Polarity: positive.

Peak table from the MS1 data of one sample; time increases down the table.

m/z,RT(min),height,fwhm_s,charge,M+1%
897.598,16.42,5.0e1,5,-,-
484.487,16.42,4.6e1,4,-,-
406.343,16.42,3.7e1,7,-,-
459.357,16.43,8.3e1,7,-,-
700.560,16.43,7.1e1,7,-,-
579.568,16.43,6.8e1,4,-,-
645.522,16.43,6.4e1,6,-,-
581.492,16.43,4.7e1,5,-,-
322.297,16.43,4.1e1,13,-,-
428.415,16.43,3.3e1,4,-,-
563.534,16.44,9.6e1,5,-,-
551.530,16.44,9.1e1,14,-,-
532.475,16.44,9.0e1,5,-,-
491.425,16.44,7.7e1,5,-,-
846.664,16.44,7.1e1,5,-,-
569.477,16.44,6.0e1,10,-,-
497.478,16.44,5.9e1,6,-,-
384.356,16.44,4.5e1,14,-,-
619.436,16.44,4.1e1,5,-,-
322.303,16.44,3.4e1,6,-,-
574.522,16.45,9.8e1,9,-,-
455.391,16.45,9.2e1,3,-,-
519.458,16.45,8.3e1,13,-,-
490.432,16.45,7.7e1,10,-,-
481.445,16.45,7.5e1,9,-,-
394.343,16.45,7.2e1,14,-,-
610.632,16.45,7.1e1,9,-,-
728.590,16.45,6.6e1,6,-,-
467.426,16.45,5.8e1,5,-,-
402.295,16.45,4.6e1,10,-,-
519.464,16.46,9.4e1,4,-,-
437.378,16.46,8.6e1,4,-,-
616.474,16.46,8.4e1,14,-,-
746.578,16.46,8.2e1,22,-,-
449.390,16.46,7.8e1,4,-,-
377.306,16.46,7.6e1,13,-,-
291.256,16.46,6.2e1,11,-,-
853.578,16.46,5.7e1,6,1,81
554.452,16.46,5.0e1,11,-,-
583.610,16.46,4.2e1,8,-,-
385.294,16.46,4.0e1,3,-,-
186.981,16.46,4.0e1,9,-,-
835.641,16.46,2.9e1,4,-,-
524.518,16.46,1.0e2,5,-,-
547.484,16.46,1.0e2,13,-,-
508.479,16.46,1.0e2,11,-,-
568.589,16.46,9.1e1,3,-,-
464.417,16.46,9.0e1,23,-,-
504.443,16.46,7.3e1,8,-,-
426.401,16.46,5.7e1,4,-,-
663.665,16.46,3.7e1,4,-,-
493.442,16.47,9.3e1,23,-,-
507.459,16.47,9.0e1,5,-,-
685.550,16.47,8.7e1,11,-,-
499.406,16.47,8.6e1,12,-,-
525.508,16.47,8.3e1,3,-,-
469.389,16.47,8.2e1,4,-,-
686.553,16.47,7.7e1,4,-,-
504.449,16.47,7.3e1,9,-,-
462.403,16.47,6.9e1,18,-,-
585.507,16.47,6.7e1,4,-,-
591.569,16.47,6.1e1,6,-,-
617.473,16.47,5.5e1,5,-,-
313.237,16.47,5.4e1,6,-,-
596.498,16.47,4.8e1,11,-,-
732.552,16.47,4.1e1,5,-,-
521.480,16.48,1.0e2,13,-,-
523.506,16.48,8.5e1,6,-,-
596.613,16.48,8.0e1,8,-,-
439.392,16.48,7.7e1,4,-,-
809.549,16.48,7.2e1,7,-,-
644.499,16.48,6.7e1,3,-,-
434.374,16.48,6.5e1,10,-,-
511.503,16.48,6.2e1,5,-,-
354.289,16.48,5.9e1,5,-,-
398.373,16.48,5.8e1,15,-,-
389.289,16.48,4.2e1,5,-,-
920.688,16.48,3.8e1,5,-,-
691.691,16.48,3.4e1,4,-,-
370.342,16.48,3.2e1,15,-,-
229.144,16.48,3.1e1,13,-,-
543.447,16.49,1.1e2,19,-,-
554.568,16.49,1.0e2,22,-,-
423.360,16.49,9.6e1,18,-,-
545.465,16.49,9.4e1,15,-,-
631.549,16.49,9.0e1,3,-,-
453.402,16.49,8.3e1,6,-,-
605.576,16.49,7.1e1,5,-,-
540.449,16.49,7.0e1,3,-,-
217.107,16.49,6.9e1,47,-,-
429.324,16.49,5.8e1,2,-,-
355.301,16.49,5.4e1,12,-,-
500.415,16.49,4.8e1,9,-,-
678.700,16.49,3.9e1,6,-,-
480.441,16.50,9.5e1,6,-,-
539.518,16.50,9.0e1,3,-,-
758.607,16.50,8.5e1,5,1,51
437.385,16.50,8.5e1,9,-,-
802.640,16.50,8.1e1,8,1,60
411.366,16.50,7.2e1,5,-,-
